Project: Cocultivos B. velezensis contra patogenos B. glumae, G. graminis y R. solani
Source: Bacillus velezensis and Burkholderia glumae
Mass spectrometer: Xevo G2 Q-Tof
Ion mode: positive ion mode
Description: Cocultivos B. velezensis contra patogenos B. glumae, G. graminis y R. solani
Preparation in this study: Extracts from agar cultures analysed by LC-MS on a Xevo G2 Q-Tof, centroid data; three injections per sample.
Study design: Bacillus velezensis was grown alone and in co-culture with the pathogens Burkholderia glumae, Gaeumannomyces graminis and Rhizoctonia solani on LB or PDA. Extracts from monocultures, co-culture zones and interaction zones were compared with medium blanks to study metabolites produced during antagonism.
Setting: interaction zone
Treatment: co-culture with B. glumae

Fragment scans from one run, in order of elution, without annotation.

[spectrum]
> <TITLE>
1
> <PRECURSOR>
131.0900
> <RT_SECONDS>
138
Ion m/z | relative abundance
65.0403 | 12.33
77.0427 | 21.62
89.0430 | 6.09
90.0495 | 4.26
91.0568 | 100.00
102.0509 | 3.65
115.0571 | 80.66
116.0554 | 6.54
116.0690 | 3.96
117.0600 | 6.70
117.0728 | 8.83
118.0476 | 3.81
118.9600 | 5.33
127.0514 | 5.02
128.0664 | 30.30
129.0670 | 7.01
129.0764 | 4.40
131.0860 | 4.11

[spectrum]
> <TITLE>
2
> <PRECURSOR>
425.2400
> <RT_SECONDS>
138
Ion m/z | relative abundance
141.0711 | 1.11
147.0456 | 1.43
149.0610 | 4.93
157.0954 | 1.42
177.0908 | 1.47
213.0927 | 1.50
217.1239 | 4.56
241.0889 | 1.56
245.1185 | 4.60
246.1287 | 2.84
259.1002 | 47.92
259.1385 | 2.89
260.1049 | 5.81
313.1827 | 3.42
389.2133 | 1.90
407.2249 | 10.31
408.2346 | 3.76
425.2386 | 100.00

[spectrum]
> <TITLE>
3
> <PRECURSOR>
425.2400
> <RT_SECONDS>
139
Ion m/z | relative abundance
129.0736 | 1.19
149.0610 | 4.51
156.0967 | 1.30
163.0380 | 3.09
163.0773 | 1.67
217.1240 | 2.00
245.1188 | 4.23
246.1271 | 2.27
257.1201 | 1.16
259.0991 | 53.37
259.1395 | 1.25
260.1049 | 5.79
313.1819 | 4.32
381.2110 | 1.30
389.2172 | 1.73
407.2263 | 13.89
408.2332 | 2.42
425.2365 | 100.00

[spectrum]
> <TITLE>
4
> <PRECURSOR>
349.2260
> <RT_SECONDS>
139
Ion m/z | relative abundance
91.0577 | 53.96
105.0730 | 34.62
115.0571 | 31.79
128.0654 | 73.97
129.0725 | 70.95
141.0739 | 79.44
142.0803 | 33.89
143.0882 | 31.03
153.0733 | 48.88
155.0895 | 85.21
165.0746 | 52.64
166.0822 | 44.36
167.0904 | 100.00
168.0960 | 35.57
169.1051 | 58.40
179.0887 | 47.53
181.1061 | 72.75
195.1219 | 33.79

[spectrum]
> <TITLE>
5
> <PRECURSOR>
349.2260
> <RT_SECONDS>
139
Ion m/z | relative abundance
91.0574 | 57.57
115.0591 | 26.03
117.0741 | 30.81
128.0662 | 49.58
129.0736 | 66.94
141.0748 | 63.18
143.0890 | 30.91
153.0734 | 27.76
155.0899 | 75.54
165.0745 | 46.36
166.0797 | 31.27
167.0909 | 100.00
168.0961 | 26.46
179.0895 | 30.30
181.1063 | 60.40
183.1217 | 27.05
193.1074 | 27.29
209.1381 | 29.27

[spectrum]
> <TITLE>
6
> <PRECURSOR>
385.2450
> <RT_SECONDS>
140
Ion m/z | relative abundance
91.0579 | 87.55
97.1052 | 31.18
105.0733 | 26.22
115.0592 | 35.62
117.0735 | 90.48
128.0657 | 38.21
129.0739 | 100.00
130.0788 | 19.62
131.0897 | 63.72
141.0737 | 42.19
143.0894 | 33.11
145.1054 | 33.74
153.0755 | 22.01
155.0903 | 27.37
165.0749 | 18.60
167.0907 | 35.77
169.1050 | 17.98
179.0900 | 18.07

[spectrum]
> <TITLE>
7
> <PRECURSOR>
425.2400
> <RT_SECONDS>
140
Ion m/z | relative abundance
134.0381 | 2.20
149.0609 | 6.05
163.0434 | 4.06
163.0788 | 3.18
177.0927 | 2.21
217.1297 | 2.26
241.0878 | 2.12
245.1206 | 4.09
246.1273 | 5.67
259.1025 | 47.56
259.1397 | 3.31
260.1032 | 6.30
313.1844 | 4.53
363.2338 | 2.41
407.2246 | 7.52
408.2422 | 3.38
417.0748 | 2.14
425.2383 | 100.00

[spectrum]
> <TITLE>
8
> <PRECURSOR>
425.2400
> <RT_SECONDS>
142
Ion m/z | relative abundance
121.0873 | 4.62
132.0900 | 3.14
143.0903 | 2.57
149.0636 | 3.69
163.0415 | 2.52
169.1391 | 2.48
203.1121 | 2.43
241.0923 | 3.00
245.1210 | 7.53
246.1257 | 7.24
257.1142 | 5.14
259.0989 | 43.12
260.1069 | 10.28
350.8453 | 2.71
353.1775 | 3.24
389.2197 | 2.52
407.2254 | 13.76
425.2379 | 100.00

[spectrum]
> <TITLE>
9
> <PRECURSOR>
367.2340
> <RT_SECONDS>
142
Ion m/z | relative abundance
79.0582 | 47.56
91.0563 | 100.00
95.0907 | 28.83
105.0729 | 73.83
115.0569 | 47.83
117.0724 | 52.98
119.0901 | 27.05
128.0658 | 68.60
129.0736 | 91.50
131.0894 | 42.97
141.0748 | 47.12
143.0917 | 44.12
144.0993 | 27.05
155.0913 | 28.64
157.1055 | 28.30
165.0727 | 36.79
167.0893 | 42.43
181.1058 | 40.06

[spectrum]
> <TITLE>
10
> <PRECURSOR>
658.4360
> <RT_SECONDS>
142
Ion m/z | relative abundance
138.0540 | 2.41
227.0955 | 3.21
238.1433 | 3.15
335.2037 | 15.64
402.2789 | 22.75
403.2859 | 5.41
404.2825 | 3.54
413.1342 | 3.18
448.2879 | 32.81
449.2887 | 6.54
453.2217 | 5.41
461.2795 | 5.71
501.3598 | 3.30
544.3611 | 3.21
545.3418 | 100.00
546.3506 | 27.00
548.2158 | 3.18
658.4276 | 50.39

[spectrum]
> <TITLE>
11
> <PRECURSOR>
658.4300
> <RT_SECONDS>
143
Ion m/z | relative abundance
111.0491 | 4.70
227.0950 | 4.05
251.1393 | 4.66
335.1987 | 15.76
336.2056 | 3.54
402.2822 | 44.82
403.2897 | 4.80
413.1840 | 7.86
448.2881 | 29.91
449.2940 | 3.91
453.2052 | 2.79
461.2798 | 5.52
501.3499 | 3.78
517.3422 | 3.30
544.3642 | 6.70
545.3427 | 100.00
546.3469 | 28.83
658.4250 | 44.41

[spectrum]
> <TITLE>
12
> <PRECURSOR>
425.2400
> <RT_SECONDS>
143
Ion m/z | relative abundance
110.0473 | 4.02
136.0740 | 5.54
149.0618 | 5.11
182.0388 | 7.39
193.1395 | 4.24
219.1563 | 5.76
244.0519 | 18.48
247.1348 | 4.13
259.0984 | 37.13
259.1147 | 10.69
260.1027 | 5.76
260.1341 | 4.46
265.1110 | 6.85
283.1054 | 7.50
336.8137 | 3.91
362.0683 | 3.59
409.1925 | 6.96
425.2400 | 100.00

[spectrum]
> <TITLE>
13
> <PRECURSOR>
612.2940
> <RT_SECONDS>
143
Ion m/z | relative abundance
91.0604 | 4.06
105.0757 | 2.03
154.0647 | 2.65
185.1717 | 2.52
217.1243 | 3.91
228.0534 | 19.20
241.0909 | 5.52
407.2280 | 100.00
408.2285 | 21.69
409.2373 | 2.42
410.7804 | 2.08

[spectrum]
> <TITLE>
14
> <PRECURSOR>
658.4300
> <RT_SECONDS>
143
Ion m/z | relative abundance
156.1068 | 3.83
222.8496 | 4.94
251.1409 | 5.36
263.1403 | 5.62
267.1306 | 2.86
277.0484 | 2.59
335.2023 | 27.93
402.2797 | 44.51
403.2902 | 5.85
413.1823 | 11.35
448.2862 | 31.81
448.3522 | 4.11
449.2850 | 11.82
462.2971 | 4.11
517.3362 | 3.32
545.3410 | 100.00
546.3460 | 19.71
658.4255 | 51.12

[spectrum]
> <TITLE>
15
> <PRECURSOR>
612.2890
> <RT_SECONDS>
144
Ion m/z | relative abundance
128.0646 | 2.04
228.0533 | 14.56
241.0840 | 4.74
407.2271 | 100.00
408.2322 | 20.59
409.2335 | 4.01

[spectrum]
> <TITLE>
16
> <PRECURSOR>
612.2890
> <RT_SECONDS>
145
Ion m/z | relative abundance
143.0813 | 2.39
145.1032 | 3.21
152.1046 | 2.42
213.0962 | 2.28
217.1390 | 3.05
228.0535 | 11.80
265.1579 | 2.06
407.2278 | 100.00
408.2266 | 31.88

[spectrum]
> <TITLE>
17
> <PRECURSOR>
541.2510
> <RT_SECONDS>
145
Ion m/z | relative abundance
141.0239 | 22.47
157.1017 | 16.78
162.0764 | 16.30
169.0751 | 13.09
229.0901 | 72.61
247.1030 | 14.82
252.1475 | 14.82
257.0858 | 24.94
269.1633 | 15.55
328.1705 | 16.78
347.1140 | 31.35
371.1775 | 14.82
380.2108 | 25.44
405.2206 | 14.07
423.2253 | 100.00
424.2322 | 23.95
480.2154 | 14.32
541.2510 | 42.21

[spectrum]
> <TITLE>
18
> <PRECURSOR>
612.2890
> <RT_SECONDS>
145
Ion m/z | relative abundance
128.0347 | 5.95
157.0741 | 2.19
179.1320 | 2.01
217.1239 | 3.67
228.0527 | 15.19
229.0611 | 2.73
241.0847 | 8.51
407.2277 | 100.00
408.2283 | 26.73
516.7843 | 2.73

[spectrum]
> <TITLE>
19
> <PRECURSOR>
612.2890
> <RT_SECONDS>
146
Ion m/z | relative abundance
128.0365 | 2.65
134.0668 | 2.09
143.0844 | 2.56
165.0757 | 2.37
202.1288 | 6.09
210.0453 | 3.40
213.0953 | 4.37
217.1235 | 2.23
228.0573 | 15.95
241.0855 | 7.12
407.2256 | 100.00
407.2862 | 2.19
408.2351 | 24.00
516.7734 | 5.26
519.7689 | 3.07
532.3099 | 2.65

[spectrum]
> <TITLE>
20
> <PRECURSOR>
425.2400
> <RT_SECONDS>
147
Ion m/z | relative abundance
130.0710 | 11.07
136.0706 | 8.98
155.1113 | 10.23
161.1090 | 13.57
198.0996 | 9.19
207.1170 | 13.15
233.1152 | 15.03
234.1194 | 22.55
247.1520 | 11.69
251.1223 | 18.37
259.0994 | 41.55
259.1342 | 12.11
260.0988 | 11.69
302.1372 | 11.69
345.8263 | 23.38
347.8239 | 17.11
355.2401 | 9.39
425.2346 | 100.00

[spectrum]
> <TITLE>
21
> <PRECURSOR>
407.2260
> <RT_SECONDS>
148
Ion m/z | relative abundance
77.0429 | 27.49
120.0813 | 30.83
123.0573 | 25.00
125.0283 | 74.17
131.0968 | 35.84
133.1084 | 30.83
141.0730 | 33.33
152.0565 | 30.83
169.1022 | 36.67
173.0939 | 32.50
202.0721 | 32.50
204.0842 | 27.49
209.1028 | 32.50
218.1383 | 39.99
223.1270 | 30.83
226.0831 | 35.84
234.1279 | 27.49
407.2280 | 100.00

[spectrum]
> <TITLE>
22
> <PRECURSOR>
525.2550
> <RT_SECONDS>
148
Ion m/z | relative abundance
91.0575 | 3.16
117.0730 | 2.47
129.0737 | 2.07
213.0938 | 3.10
217.1232 | 4.07
241.0898 | 3.50
363.2010 | 15.21
364.2058 | 2.80
407.2269 | 100.00
408.2298 | 29.27
409.2314 | 2.82

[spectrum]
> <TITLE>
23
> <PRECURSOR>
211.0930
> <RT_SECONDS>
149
Ion m/z | relative abundance
91.0588 | 2.60
115.0577 | 56.35
116.0602 | 5.85
139.0571 | 4.97
140.0538 | 35.72
141.0583 | 6.60
142.0686 | 9.12
166.0677 | 11.16
167.0663 | 24.65
168.0730 | 28.66
169.0803 | 100.00
170.0843 | 11.25
192.0735 | 13.98
193.0811 | 56.01
194.0841 | 7.56
211.0918 | 8.72

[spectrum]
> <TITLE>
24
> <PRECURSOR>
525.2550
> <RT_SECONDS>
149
Ion m/z | relative abundance
213.0942 | 2.45
217.1238 | 4.07
241.0884 | 2.85
363.1991 | 16.33
364.2022 | 2.87
407.2256 | 100.00
408.2288 | 28.76
409.2317 | 3.69

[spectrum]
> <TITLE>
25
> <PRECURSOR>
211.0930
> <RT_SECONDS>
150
Ion m/z | relative abundance
114.0382 | 2.38
115.0580 | 51.61
116.0607 | 3.10
128.0651 | 2.36
139.0564 | 5.53
140.0530 | 35.13
141.0564 | 4.48
142.0679 | 5.31
165.0702 | 3.38
166.0695 | 11.47
167.0653 | 23.03
168.0714 | 18.53
169.0803 | 100.00
170.0821 | 10.49
192.0744 | 11.04
193.0816 | 50.49
194.0842 | 6.35
211.0932 | 12.48

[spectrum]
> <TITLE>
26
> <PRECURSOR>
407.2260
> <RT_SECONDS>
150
Ion m/z | relative abundance
119.0910 | 12.11
130.0707 | 12.11
135.0618 | 11.33
141.0715 | 13.05
143.0839 | 9.63
145.1004 | 10.41
157.0684 | 11.33
165.0751 | 9.16
176.0586 | 9.63
217.1216 | 11.33
222.1028 | 20.48
224.0822 | 11.02
243.1231 | 16.65
277.2061 | 11.96
321.2221 | 9.16
322.2382 | 9.63
363.1994 | 11.33
407.2308 | 100.00

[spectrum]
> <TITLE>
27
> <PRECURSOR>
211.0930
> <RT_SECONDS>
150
Ion m/z | relative abundance
115.0574 | 56.88
116.0611 | 4.70
139.0583 | 5.98
140.0538 | 31.08
141.0527 | 5.62
142.0693 | 5.10
152.0665 | 3.27
165.0704 | 4.90
166.0710 | 11.45
167.0658 | 21.64
168.0729 | 19.08
169.0803 | 100.00
170.0835 | 6.17
178.0814 | 4.12
192.0728 | 10.96
193.0808 | 54.30
194.0864 | 8.95
211.0918 | 9.56

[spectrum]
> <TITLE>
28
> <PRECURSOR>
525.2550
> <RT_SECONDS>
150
Ion m/z | relative abundance
129.0722 | 2.18
213.0932 | 2.82
217.1242 | 3.85
241.0892 | 3.81
363.1987 | 17.40
364.2017 | 4.23
407.2257 | 100.00
407.2818 | 2.24
408.2292 | 29.69
409.2334 | 3.36

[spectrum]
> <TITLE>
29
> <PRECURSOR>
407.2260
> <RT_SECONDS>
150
Ion m/z | relative abundance
129.0723 | 31.88
141.0734 | 11.44
154.0761 | 10.22
158.0749 | 9.94
165.0744 | 10.63
167.0878 | 16.35
171.0904 | 20.74
171.1229 | 10.76
179.0968 | 14.99
181.1091 | 15.94
193.1042 | 32.69
195.1236 | 10.22
207.1263 | 12.19
213.1621 | 16.35
218.1488 | 9.40
269.1602 | 9.67
349.2286 | 19.89
407.2246 | 100.00

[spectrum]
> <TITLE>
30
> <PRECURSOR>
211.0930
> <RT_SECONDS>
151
Ion m/z | relative abundance
115.0578 | 62.94
116.0588 | 6.12
128.0672 | 8.66
140.0540 | 41.24
141.0588 | 6.34
152.0664 | 10.69
153.0742 | 5.58
165.0733 | 14.03
166.0681 | 15.09
167.0647 | 19.53
168.0725 | 20.40
169.0806 | 100.00
170.0825 | 8.66
178.0826 | 8.72
192.0758 | 15.45
193.0802 | 55.71
194.0788 | 6.15
211.0941 | 7.07

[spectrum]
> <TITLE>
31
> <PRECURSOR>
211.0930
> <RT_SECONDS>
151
Ion m/z | relative abundance
115.0577 | 54.74
128.0634 | 15.08
140.0542 | 31.37
141.0587 | 15.15
141.0739 | 7.51
142.0670 | 7.64
152.0658 | 15.08
153.0740 | 9.79
155.0885 | 6.29
165.0711 | 13.07
166.0802 | 7.20
167.0644 | 32.62
168.0725 | 23.65
169.0804 | 100.00
178.0813 | 7.75
192.0750 | 15.71
193.0797 | 57.08
211.0942 | 11.62

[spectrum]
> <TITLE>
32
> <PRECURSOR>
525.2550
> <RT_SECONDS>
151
Ion m/z | relative abundance
213.0929 | 3.23
217.1242 | 4.22
241.0898 | 3.47
363.1990 | 17.10
364.2027 | 3.84
389.2154 | 2.29
407.2258 | 100.00
408.2292 | 28.64
409.2314 | 3.80

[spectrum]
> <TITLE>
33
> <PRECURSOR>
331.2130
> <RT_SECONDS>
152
Ion m/z | relative abundance
129.0761 | 65.87
141.0704 | 60.99
155.0910 | 50.49
165.0750 | 62.01
166.0798 | 62.74
167.0916 | 84.23
169.1043 | 52.98
178.0837 | 78.27
179.0920 | 77.00
180.0898 | 50.98
191.0914 | 100.00
193.1067 | 55.76
202.0842 | 50.00
203.0914 | 78.27
205.1060 | 99.76
207.1228 | 51.51
209.1386 | 50.73
217.1055 | 73.49

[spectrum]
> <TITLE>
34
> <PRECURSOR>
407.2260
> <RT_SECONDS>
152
Ion m/z | relative abundance
79.0580 | 9.88
127.0543 | 10.30
129.0681 | 9.74
131.0895 | 11.57
141.0702 | 11.00
147.1225 | 9.88
155.0906 | 17.92
157.1045 | 14.11
168.1055 | 13.29
180.0957 | 10.44
183.1149 | 10.78
206.1197 | 9.94
240.0406 | 9.45
243.1090 | 9.59
302.2064 | 17.08
349.2186 | 30.91
364.1991 | 9.88
407.2262 | 100.00

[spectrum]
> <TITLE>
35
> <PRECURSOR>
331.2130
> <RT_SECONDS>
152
Ion m/z | relative abundance
141.0733 | 41.55
153.0726 | 43.24
165.0721 | 78.86
166.0774 | 62.50
178.0788 | 49.73
181.1040 | 69.19
191.0895 | 80.52
193.1016 | 67.68
203.0900 | 100.00
205.1049 | 68.07
207.1219 | 54.00
215.0936 | 42.85
217.1077 | 80.13
229.1077 | 44.17
232.1312 | 47.49
233.1357 | 41.55
243.1224 | 54.15
331.2134 | 57.32

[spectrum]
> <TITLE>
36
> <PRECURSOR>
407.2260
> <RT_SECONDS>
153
Ion m/z | relative abundance
91.0607 | 10.52
117.0734 | 6.31
130.0771 | 6.43
141.0743 | 7.68
142.0829 | 6.93
144.0934 | 8.91
145.0926 | 8.29
155.0917 | 17.94
156.0968 | 6.81
169.1066 | 8.17
170.1149 | 8.66
195.1221 | 6.56
203.0907 | 6.68
231.2811 | 7.67
243.1637 | 10.39
349.2288 | 16.09
363.2015 | 10.89
407.2310 | 100.00

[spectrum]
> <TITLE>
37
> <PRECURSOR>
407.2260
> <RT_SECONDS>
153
Ion m/z | relative abundance
117.0732 | 11.25
119.0867 | 8.30
131.0872 | 12.10
143.0901 | 10.55
145.1064 | 9.56
153.0742 | 13.22
155.0917 | 15.75
157.1051 | 11.54
169.1050 | 15.05
181.1055 | 15.33
190.0870 | 9.42
193.0788 | 10.13
208.1277 | 24.33
273.0948 | 8.86
363.2028 | 14.21
364.1994 | 8.16
367.2366 | 7.59
407.2246 | 100.00

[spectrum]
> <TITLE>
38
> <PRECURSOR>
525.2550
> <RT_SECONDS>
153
Ion m/z | relative abundance
213.0935 | 2.71
217.1242 | 3.28
241.0886 | 3.05
363.1989 | 16.65
364.2029 | 2.57
407.2260 | 100.00
407.2810 | 2.09
408.2296 | 29.20
409.2330 | 3.22

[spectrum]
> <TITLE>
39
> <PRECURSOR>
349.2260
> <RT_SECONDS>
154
Ion m/z | relative abundance
91.0577 | 50.29
115.0570 | 32.52
117.0732 | 30.49
128.0660 | 54.49
129.0737 | 76.66
141.0738 | 77.59
143.0893 | 36.18
153.0738 | 54.00
155.0900 | 84.72
165.0746 | 58.59
166.0815 | 35.21
167.0900 | 100.00
168.0949 | 35.28
169.1063 | 44.04
179.0901 | 50.29
181.1065 | 70.80
195.1215 | 34.40
209.1363 | 34.23

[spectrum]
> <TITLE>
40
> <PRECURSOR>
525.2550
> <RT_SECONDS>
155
Ion m/z | relative abundance
91.0571 | 2.23
117.0739 | 2.06
129.0744 | 2.13
217.1269 | 2.89
363.2022 | 13.54
364.2058 | 2.02
407.2278 | 100.00
408.2306 | 26.90
409.2350 | 2.90

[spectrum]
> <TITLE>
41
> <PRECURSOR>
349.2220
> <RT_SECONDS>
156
Ion m/z | relative abundance
91.0579 | 41.36
105.0731 | 27.91
115.0578 | 33.54
128.0648 | 53.03
129.0733 | 80.52
141.0745 | 71.29
143.0897 | 33.20
153.0742 | 48.10
155.0902 | 76.61
165.0741 | 47.51
166.0813 | 32.37
167.0898 | 100.00
168.0965 | 29.47
169.1055 | 44.02
179.0901 | 37.33
181.1063 | 70.51
195.1219 | 34.86
209.1371 | 28.83

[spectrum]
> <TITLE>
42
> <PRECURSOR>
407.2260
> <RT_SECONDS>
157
Ion m/z | relative abundance
105.0779 | 6.44
128.0705 | 5.41
129.0761 | 7.93
130.0829 | 7.93
131.0903 | 5.69
136.0837 | 5.69
186.1420 | 6.62
195.1199 | 6.34
213.1029 | 4.85
217.1270 | 9.33
218.1199 | 5.32
221.1065 | 5.60
244.1370 | 9.05
313.2057 | 4.85
320.8710 | 6.62
363.1994 | 10.35
391.1784 | 5.04
407.2266 | 100.00

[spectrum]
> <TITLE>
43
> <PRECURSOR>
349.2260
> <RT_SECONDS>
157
Ion m/z | relative abundance
91.0575 | 43.02
105.0738 | 32.03
115.0574 | 32.74
117.0733 | 30.71
128.0653 | 54.49
129.0728 | 66.60
141.0732 | 73.44
153.0745 | 44.65
154.0798 | 31.69
155.0898 | 79.39
165.0745 | 56.01
166.0801 | 37.28
167.0898 | 100.00
169.1050 | 48.05
179.0903 | 37.67
181.1058 | 74.07
193.1068 | 33.67
209.1384 | 31.81

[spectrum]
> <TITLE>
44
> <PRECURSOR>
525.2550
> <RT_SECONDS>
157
Ion m/z | relative abundance
77.0380 | 2.47
91.0576 | 4.57
93.0707 | 3.20
105.0731 | 2.39
107.0511 | 2.22
117.0750 | 4.82
193.1075 | 2.48
213.0988 | 2.06
217.1266 | 3.82
241.0919 | 2.31
363.2015 | 11.49
364.2035 | 2.64
389.2179 | 2.48
407.2283 | 100.00
408.2299 | 18.23
409.2273 | 3.67

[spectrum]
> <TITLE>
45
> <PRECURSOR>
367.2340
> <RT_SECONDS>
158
Ion m/z | relative abundance
91.0572 | 100.00
105.0739 | 63.92
115.0570 | 35.72
117.0730 | 37.43
128.0673 | 34.01
129.0736 | 59.13
131.0891 | 42.48
141.0743 | 55.71
142.0809 | 29.35
143.0888 | 31.35
153.0746 | 43.80
155.0890 | 76.51
165.0742 | 41.97
166.0804 | 34.91
167.0895 | 49.02
169.1066 | 44.31
179.0902 | 29.64
181.1058 | 48.93

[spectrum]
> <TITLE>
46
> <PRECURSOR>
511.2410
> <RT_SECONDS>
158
Ion m/z | relative abundance
91.0573 | 3.48
105.0718 | 3.29
117.0729 | 3.19
131.0896 | 2.31
145.1049 | 2.24
213.0936 | 2.42
217.1248 | 2.88
363.2001 | 14.42
407.2277 | 100.00
408.2293 | 27.32

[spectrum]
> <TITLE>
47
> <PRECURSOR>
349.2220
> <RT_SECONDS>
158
Ion m/z | relative abundance
91.0569 | 59.08
105.0741 | 55.62
128.0672 | 73.54
129.0727 | 89.65
131.0895 | 49.83
141.0747 | 87.94
143.0880 | 40.48
153.0750 | 42.60
155.0889 | 87.50
165.0748 | 80.42
166.0825 | 59.08
167.0916 | 100.00
169.1067 | 46.19
179.0888 | 52.05
181.1062 | 92.87
183.1216 | 38.82
193.1065 | 38.84
207.1208 | 50.68

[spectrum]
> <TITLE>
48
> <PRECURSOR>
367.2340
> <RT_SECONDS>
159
Ion m/z | relative abundance
79.0571 | 37.11
91.0564 | 100.00
105.0734 | 82.37
115.0575 | 45.26
117.0730 | 43.53
128.0661 | 44.21
129.0731 | 77.83
131.0901 | 50.93
141.0749 | 80.71
143.0898 | 45.31
153.0746 | 45.85
155.0897 | 56.45
165.0753 | 45.14
167.0889 | 63.04
169.1059 | 39.04
179.0913 | 50.49
181.1066 | 46.41
193.1062 | 39.31

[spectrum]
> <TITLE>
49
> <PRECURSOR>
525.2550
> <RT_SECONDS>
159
Ion m/z | relative abundance
79.0583 | 2.12
93.0716 | 2.40
105.0723 | 2.96
117.0753 | 3.17
121.1044 | 2.74
129.0752 | 3.10
131.0896 | 2.97
141.0223 | 2.55
155.0919 | 2.49
217.1277 | 3.74
363.1995 | 14.34
364.2026 | 2.49
389.2186 | 3.41
405.2177 | 2.29
407.2283 | 100.00
408.2303 | 18.73

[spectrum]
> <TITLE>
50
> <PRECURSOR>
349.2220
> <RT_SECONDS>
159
Ion m/z | relative abundance
91.0576 | 67.09
105.0735 | 47.39
115.0576 | 49.98
128.0675 | 60.69
129.0748 | 44.87
131.0918 | 41.58
141.0758 | 73.83
143.0910 | 56.25
155.0891 | 100.00
165.0753 | 35.86
166.0833 | 42.82
167.0903 | 78.61
169.1035 | 60.35
179.0918 | 56.74
181.1057 | 51.42
193.1027 | 36.25
195.1216 | 41.48
209.1391 | 37.13

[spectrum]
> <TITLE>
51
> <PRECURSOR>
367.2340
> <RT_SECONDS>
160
Ion m/z | relative abundance
91.0580 | 100.00
105.0741 | 47.07
115.0577 | 24.93
117.0725 | 36.69
128.0640 | 24.60
129.0732 | 71.83
131.0900 | 31.52
141.0757 | 48.90
143.0889 | 24.83
153.0753 | 24.07
154.0802 | 33.74
155.0900 | 51.03
157.1048 | 24.39
167.0894 | 57.32
169.1077 | 24.66
178.0824 | 28.37
181.1062 | 42.68
183.1216 | 22.86

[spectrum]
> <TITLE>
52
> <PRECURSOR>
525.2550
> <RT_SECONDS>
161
Ion m/z | relative abundance
131.0901 | 2.63
141.0195 | 2.37
141.0762 | 2.21
145.1022 | 2.77
147.1299 | 2.78
213.0921 | 3.20
217.1260 | 8.91
241.0859 | 2.38
363.2012 | 12.26
364.2052 | 6.10
407.2271 | 100.00
408.2336 | 15.70
421.2016 | 2.03
423.2258 | 4.42

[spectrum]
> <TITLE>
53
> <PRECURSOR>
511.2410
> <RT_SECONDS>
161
Ion m/z | relative abundance
91.0577 | 4.31
93.0748 | 7.84
105.0771 | 6.51
117.0729 | 6.51
128.0691 | 4.53
129.0739 | 6.18
131.0886 | 6.68
155.0886 | 9.88
159.0859 | 9.66
181.1024 | 3.97
213.0962 | 5.25
241.0867 | 10.05
243.1011 | 4.75
363.1869 | 23.83
389.2234 | 6.07
407.2303 | 100.00
408.2305 | 28.47
428.8040 | 3.97

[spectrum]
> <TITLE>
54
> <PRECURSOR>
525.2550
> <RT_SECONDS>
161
Ion m/z | relative abundance
79.0583 | 2.93
91.0581 | 5.88
93.0729 | 7.34
117.0745 | 4.68
129.0720 | 7.43
133.1037 | 2.68
145.1072 | 2.93
213.0938 | 6.55
217.1306 | 3.78
237.1310 | 5.07
241.0902 | 11.13
363.2000 | 14.33
379.1953 | 4.78
389.2172 | 3.10
407.2277 | 100.00
408.2292 | 17.46
410.2755 | 2.71
423.2231 | 5.27

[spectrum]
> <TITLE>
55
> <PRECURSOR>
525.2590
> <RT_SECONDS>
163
Ion m/z | relative abundance
91.0578 | 4.14
91.0654 | 3.12
105.0742 | 9.00
117.0764 | 3.95
129.0750 | 3.23
147.1185 | 2.51
161.1385 | 2.20
173.1094 | 3.30
213.0974 | 5.05
217.1236 | 2.77
241.0881 | 3.19
363.1927 | 16.30
363.2188 | 4.14
364.2023 | 5.09
364.2989 | 2.39
407.2280 | 100.00
408.2336 | 18.77
409.2662 | 2.36

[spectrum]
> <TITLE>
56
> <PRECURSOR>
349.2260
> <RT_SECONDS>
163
Ion m/z | relative abundance
91.0607 | 54.49
105.0720 | 82.42
115.0591 | 49.95
117.0719 | 48.07
128.0666 | 59.28
141.0771 | 86.87
142.0795 | 49.37
153.0757 | 100.00
154.0797 | 56.74
155.0882 | 72.75
165.0740 | 41.36
167.0878 | 76.27
168.0979 | 43.92
179.0936 | 62.26
195.1197 | 86.87
205.1099 | 50.63
207.1236 | 52.25
221.1400 | 52.73

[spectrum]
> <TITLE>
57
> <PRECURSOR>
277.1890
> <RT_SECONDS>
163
Ion m/z | relative abundance
105.0714 | 5.33
107.0521 | 4.71
123.0488 | 5.73
129.0750 | 8.73
131.0889 | 7.13
132.9081 | 7.60
133.9175 | 9.88
149.9132 | 5.77
159.0844 | 4.32
159.1196 | 7.18
163.0787 | 6.85
179.1104 | 100.00
180.1144 | 12.29
201.1292 | 4.29
217.1612 | 6.90
219.1429 | 12.76
235.1744 | 93.90
236.1784 | 10.72

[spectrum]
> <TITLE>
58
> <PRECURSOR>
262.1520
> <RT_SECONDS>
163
Ion m/z | relative abundance
146.0660 | 3.56
146.1017 | 3.78
160.1184 | 2.50
173.0896 | 2.50
186.0960 | 12.77
187.1041 | 14.37
188.1086 | 4.85
202.1299 | 3.28
203.1364 | 13.26
205.0792 | 3.44
206.0872 | 4.36
232.1024 | 12.38
246.1199 | 100.00
247.1247 | 27.73
248.1292 | 2.88
262.1507 | 26.93

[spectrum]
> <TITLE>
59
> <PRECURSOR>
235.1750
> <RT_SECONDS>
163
Ion m/z | relative abundance
70.0679 | 8.65
83.0641 | 18.03
93.0481 | 34.08
108.0844 | 8.65
110.0732 | 100.00
111.0803 | 10.28
132.9086 | 12.81
133.9191 | 18.57
147.0470 | 9.74
149.0634 | 10.46
149.9125 | 8.83
153.0742 | 13.71
153.8677 | 8.83
165.0724 | 29.20
166.0687 | 9.74
178.0781 | 8.47
179.1045 | 11.90
193.1063 | 10.64

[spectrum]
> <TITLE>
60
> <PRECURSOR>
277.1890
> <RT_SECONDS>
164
Ion m/z | relative abundance
91.0575 | 8.12
95.0545 | 3.52
105.0732 | 4.26
107.0507 | 3.93
119.0533 | 4.11
123.0480 | 9.25
128.0615 | 3.61
129.0742 | 6.46
131.0874 | 9.01
132.9067 | 4.66
135.0858 | 3.68
163.0790 | 5.94
179.1118 | 100.00
180.1151 | 12.15
217.1652 | 10.23
219.1431 | 14.65
235.1756 | 94.73
236.1787 | 14.59

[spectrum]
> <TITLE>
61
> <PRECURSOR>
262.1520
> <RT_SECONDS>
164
Ion m/z | relative abundance
145.0678 | 2.43
145.0909 | 2.35
146.1005 | 5.69
160.0815 | 2.11
173.0886 | 3.32
186.0955 | 12.92
187.1028 | 15.42
188.1098 | 2.47
202.1288 | 3.07
203.1356 | 13.23
205.0774 | 3.15
206.0834 | 4.21
232.1030 | 12.77
233.1067 | 2.36
246.1181 | 100.00
247.1259 | 32.35
248.1276 | 4.51
262.1507 | 24.30

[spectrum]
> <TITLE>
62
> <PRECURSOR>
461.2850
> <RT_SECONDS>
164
Ion m/z | relative abundance
98.0648 | 5.47
105.0732 | 3.73
141.1262 | 3.48
143.0959 | 3.55
179.0910 | 3.05
187.0599 | 4.17
206.1069 | 3.61
232.2156 | 6.40
233.2214 | 3.48
240.0321 | 3.73
296.1673 | 3.85
334.1536 | 8.33
343.2097 | 12.44
416.2667 | 6.20
417.2606 | 3.17
443.2631 | 4.17
444.2769 | 7.96
461.2859 | 100.00

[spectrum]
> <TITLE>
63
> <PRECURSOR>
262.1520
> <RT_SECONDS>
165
Ion m/z | relative abundance
145.0694 | 2.30
146.0663 | 2.70
146.0999 | 3.17
147.0724 | 2.11
172.0810 | 2.18
186.0955 | 11.92
187.1026 | 13.61
188.1104 | 3.62
202.1282 | 4.09
203.1357 | 14.05
204.1383 | 2.15
205.0787 | 2.56
206.0868 | 2.06
232.1023 | 11.37
246.1185 | 100.00
247.1255 | 33.42
248.1261 | 2.80
262.1515 | 26.32

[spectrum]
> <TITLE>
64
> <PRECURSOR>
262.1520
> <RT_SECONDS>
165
Ion m/z | relative abundance
144.0839 | 2.02
146.1010 | 4.39
160.1178 | 2.16
173.0857 | 2.45
186.0970 | 12.94
187.1043 | 14.53
188.1118 | 4.48
202.1275 | 3.62
203.1358 | 13.92
204.1392 | 2.85
205.0785 | 3.32
206.0850 | 3.45
232.1033 | 11.87
233.1066 | 2.59
246.1189 | 100.00
247.1256 | 28.81
248.1260 | 4.71
262.1505 | 28.52

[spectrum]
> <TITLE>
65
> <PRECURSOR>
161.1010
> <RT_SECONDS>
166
Ion m/z | relative abundance
77.0415 | 40.65
79.0578 | 7.01
91.0572 | 43.80
102.0522 | 5.71
103.0579 | 60.55
105.0739 | 50.24
106.0740 | 6.36
115.0586 | 33.54
116.0639 | 12.63
117.0741 | 34.38
121.0687 | 47.78
127.0575 | 37.60
128.0660 | 26.03
129.0710 | 8.80
131.0525 | 100.00
132.0586 | 10.52
145.0693 | 51.22
146.0758 | 33.98

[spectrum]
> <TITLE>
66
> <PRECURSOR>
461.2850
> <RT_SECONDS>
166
Ion m/z | relative abundance
103.0804 | 6.12
111.0531 | 7.29
126.0958 | 6.51
141.0650 | 6.64
167.0896 | 6.77
183.1168 | 7.94
215.1074 | 6.38
232.2065 | 10.42
232.2238 | 10.03
239.0826 | 8.72
259.0554 | 9.77
341.1280 | 7.16
386.2585 | 8.72
405.2398 | 15.23
416.2472 | 8.54
416.2737 | 11.46
443.2679 | 6.90
461.2841 | 100.00

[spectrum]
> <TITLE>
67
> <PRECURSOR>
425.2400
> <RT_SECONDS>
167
Ion m/z | relative abundance
67.0843 | 13.84
103.0562 | 8.07
111.0988 | 10.77
116.0593 | 12.70
118.0707 | 7.50
135.0496 | 10.00
209.1394 | 11.35
214.1202 | 9.23
236.1280 | 9.61
253.2348 | 7.31
259.0998 | 100.00
260.1149 | 19.23
315.2017 | 7.89
347.8269 | 9.81
362.0941 | 9.23
407.2233 | 12.70
422.9946 | 7.69
425.2403 | 77.69

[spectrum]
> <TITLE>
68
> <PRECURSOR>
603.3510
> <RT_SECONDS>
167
Ion m/z | relative abundance
132.0464 | 2.14
164.1125 | 2.64
172.0801 | 3.00
204.1037 | 13.32
266.1551 | 2.02
286.1933 | 2.93
288.1627 | 25.10
308.1775 | 2.89
330.1731 | 11.49
378.2475 | 9.91
380.2272 | 100.00
381.2322 | 17.05
422.2395 | 5.45
440.2577 | 2.48
511.2773 | 9.61
512.2795 | 3.11
541.3546 | 3.21
603.3512 | 17.24

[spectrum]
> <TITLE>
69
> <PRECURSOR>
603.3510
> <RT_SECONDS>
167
Ion m/z | relative abundance
204.1039 | 11.79
284.1707 | 2.29
288.1638 | 27.78
289.1634 | 4.16
330.1751 | 3.74
378.2477 | 2.72
379.2522 | 2.15
380.2257 | 100.00
381.2250 | 16.60
422.2353 | 5.96
511.2881 | 8.93
512.2910 | 2.25
585.3413 | 5.43
603.3487 | 16.96

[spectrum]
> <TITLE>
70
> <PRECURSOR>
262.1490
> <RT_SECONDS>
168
Ion m/z | relative abundance
91.0586 | 5.40
131.0757 | 2.77
145.0940 | 2.73
146.0612 | 4.86
146.1005 | 2.97
172.0809 | 4.68
186.0953 | 11.08
187.1043 | 10.27
188.1110 | 4.21
202.1252 | 5.99
203.1347 | 13.49
205.0786 | 4.25
206.0835 | 3.59
232.1015 | 10.21
246.1182 | 100.00
247.1241 | 30.88
248.1273 | 5.34
262.1516 | 29.44

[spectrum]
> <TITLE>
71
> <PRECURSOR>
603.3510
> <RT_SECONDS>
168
Ion m/z | relative abundance
121.0675 | 2.13
204.1036 | 12.85
285.1735 | 2.08
286.1872 | 2.44
288.1628 | 22.94
289.1663 | 3.27
330.1765 | 4.98
378.2473 | 3.75
380.2264 | 100.00
381.2312 | 17.37
422.2456 | 2.80
511.2879 | 12.83
512.3002 | 3.16
559.3582 | 2.36
585.3433 | 5.24
586.3359 | 4.14
603.3527 | 13.76

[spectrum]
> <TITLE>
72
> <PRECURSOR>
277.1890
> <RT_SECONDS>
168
Ion m/z | relative abundance
91.0585 | 15.15
105.0767 | 16.03
107.0523 | 8.31
123.0455 | 7.65
129.0695 | 11.58
132.9074 | 14.64
133.9162 | 32.91
142.0776 | 7.28
149.9106 | 17.19
150.9196 | 22.19
151.9209 | 9.64
159.1230 | 9.47
179.1126 | 100.00
180.1132 | 8.96
189.1310 | 7.07
219.1443 | 16.53
235.1755 | 69.43
236.1844 | 17.99

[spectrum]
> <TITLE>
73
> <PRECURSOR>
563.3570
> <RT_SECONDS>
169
Ion m/z | relative abundance
91.0578 | 58.35
105.0729 | 76.95
119.0890 | 42.63
122.0649 | 61.77
129.0728 | 41.41
131.0875 | 54.98
136.1160 | 51.42
143.0898 | 78.86
145.1043 | 64.16
157.1067 | 40.26
169.1058 | 51.81
174.0949 | 40.38
181.1061 | 66.89
182.1219 | 100.00
195.1188 | 40.65
209.1366 | 60.55
223.1542 | 80.76
251.1488 | 56.30

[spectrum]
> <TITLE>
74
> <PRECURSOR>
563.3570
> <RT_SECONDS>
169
Ion m/z | relative abundance
91.0573 | 39.40
105.0738 | 44.41
121.0687 | 27.73
129.0719 | 34.18
131.0872 | 43.07
136.1159 | 37.13
143.0903 | 61.18
145.1069 | 62.79
157.1040 | 32.18
167.0853 | 31.40
181.1074 | 36.77
182.1190 | 100.00
183.1206 | 34.72
195.1196 | 40.75
209.1342 | 37.67
212.1089 | 37.30
223.1539 | 55.52
251.1456 | 39.94
